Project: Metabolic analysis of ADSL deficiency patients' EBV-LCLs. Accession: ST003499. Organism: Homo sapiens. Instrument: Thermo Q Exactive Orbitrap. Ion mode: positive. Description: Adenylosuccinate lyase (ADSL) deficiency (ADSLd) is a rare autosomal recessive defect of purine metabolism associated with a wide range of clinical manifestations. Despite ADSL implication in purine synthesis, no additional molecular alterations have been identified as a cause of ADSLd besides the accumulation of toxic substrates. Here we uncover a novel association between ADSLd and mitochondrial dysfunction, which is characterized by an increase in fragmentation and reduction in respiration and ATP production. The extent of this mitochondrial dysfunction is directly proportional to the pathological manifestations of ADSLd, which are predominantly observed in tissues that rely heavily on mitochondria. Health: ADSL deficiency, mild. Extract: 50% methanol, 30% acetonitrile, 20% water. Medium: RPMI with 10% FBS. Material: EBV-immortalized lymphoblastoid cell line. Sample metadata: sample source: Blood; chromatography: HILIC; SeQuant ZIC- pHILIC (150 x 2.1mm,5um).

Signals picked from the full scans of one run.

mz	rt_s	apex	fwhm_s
710.221	796	2.3e6	43
88.076	796	1.0e6	249
827.922	797	1.3e6	41
136.062	802	5.3e6	23
203.150	817	5.5e6	13
160.076	819	2.6e6	9
171.113	826	6.4e6	15
160.076	826	3.5e6	10
177.102	829	1.4e6	28
171.113	840	7.0e6	12
146.980	840	2.5e6	84
166.098	840	2.1e6	99
234.077	842	4.9e6	166
185.129	843	1.1e6	9
369.250	844	1.1e6	14
171.113	847	6.3e6	6
189.160	847	3.6e6	13
171.113	854	6.6e6	19
116.071	867	1.8e6	19
133.097	869	2.0e6	15
161.129	878	3.3e6	12
171.113	879	6.1e6	29
124.087	879	3.8e6	65
322.077	890	1.0e6	9
246.181	900	1.7e6	14
166.098	902	1.7e6	64
139.018	903	2.1e6	163
157.170	917	1.3e6	187
147.113	923	1.1e6	14
146.980	934	2.5e6	214
175.119	939	3.6e7	5
175.119	945	9.0e7	6
171.113	945	6.6e6	9
124.087	945	3.2e6	8
143.082	945	1.4e6	138
386.207	946	1.9e6	14
176.116	948	1.3e6	18
175.119	950	8.9e7	10
171.113	953	6.3e6	52
124.087	953	3.2e6	85
166.098	953	1.5e6	188
139.018	996	2.3e6	23
139.018	1020	2.2e6	17
171.113	1037	6.0e6	9
124.087	1037	2.6e6	48
139.018	1037	2.4e6	55
171.113	1058	5.5e6	22
104.071	1062	2.5e6	33
171.113	1066	5.1e6	8
105.042	1083	1.1e6	7
252.928	1086	3.1e6	14
464.883	1086	1.4e6	11
486.865	1086	9.7e5	11
128.953	1087	1.2e8	15
168.946	1087	2.3e7	14
234.918	1087	1.9e7	14
274.910	1087	9.5e6	13
318.900	1087	6.0e6	13
296.918	1087	6.0e6	13
340.882	1087	2.8e6	11
380.900	1087	2.7e6	13
208.939	1087	2.4e6	13
402.882	1087	2.2e6	11
212.936	1087	1.9e6	14
106.972	1087	1.8e6	16
526.883	1087	1.6e6	11
105.042	1087	1.5e6	9
380.874	1087	1.3e6	11
358.918	1087	1.2e6	14
424.864	1087	1.0e6	11
274.936	1088	1.2e6	14
309.203	1090	9.6e5	28
146.980	1091	1.7e6	140
78.956	1091	9.5e5	5
250.892	1094	2.5e6	13
290.884	1094	1.0e6	11
184.920	1096	3.2e6	14
144.927	1097	1.8e7	14
266.865	1099	1.1e6	11
200.894	1101	1.8e6	14
160.901	1103	1.1e7	14
78.956	1103	2.4e6	18
176.875	1106	4.6e6	11
94.930	1106	3.4e6	13
250.051	1109	4.5e6	24
189.123	1114	1.1e6	284
124.087	1118	2.1e6	79
171.113	1130	5.5e6	65
139.018	1130	2.4e6	41
139.018	1143	2.4e6	13
171.113	1152	6.0e6	33
124.087	1175	1.7e6	46
171.113	1178	5.4e6	13
171.113	1185	5.3e6	6
171.113	1190	5.6e6	13
139.018	1190	2.7e6	48
89.107	1197	1.0e6	106
139.018	1216	2.7e6	36
104.071	1227	2.6e6	120
146.980	1227	1.1e6	15
104.071	1233	2.3e6	5
234.077	1238	6.4e6	92
139.018	1243	2.5e6	27
104.071	1243	2.4e6	22
146.980	1243	9.7e5	8
287.222	1252	1.8e6	429
304.248	1258	5.9e6	451
139.018	1262	2.0e6	139
276.196	1272	1.4e6	20
171.113	1273	6.0e6	58
171.113	1312	6.2e6	27
104.071	1313	3.1e6	190
88.076	1313	1.0e6	183
166.098	1328	2.4e6	66
166.098	1359	2.7e6	31
166.098	1373	3.0e6	19
171.113	1374	5.9e6	14
171.113	1385	5.8e6	13
171.113	1403	5.9e6	25
166.098	1403	3.6e6	25
143.082	1403	2.8e6	111
165.114	1403	2.0e6	116
125.071	1404	1.7e6	113
228.269	1424	1.6e6	28
304.300	1426	2.0e6	37
171.113	1427	5.8e6	14
124.087	1427	5.7e6	128
166.098	1427	3.8e6	14
143.082	1427	2.9e6	14
166.098	1452	4.3e6	27
101.071	1455	7.0e6	136
171.113	1462	6.6e6	39
171.113	1471	6.6e6	29
143.082	1486	3.8e6	69
125.071	1486	2.1e6	75
104.071	1497	3.1e6	59
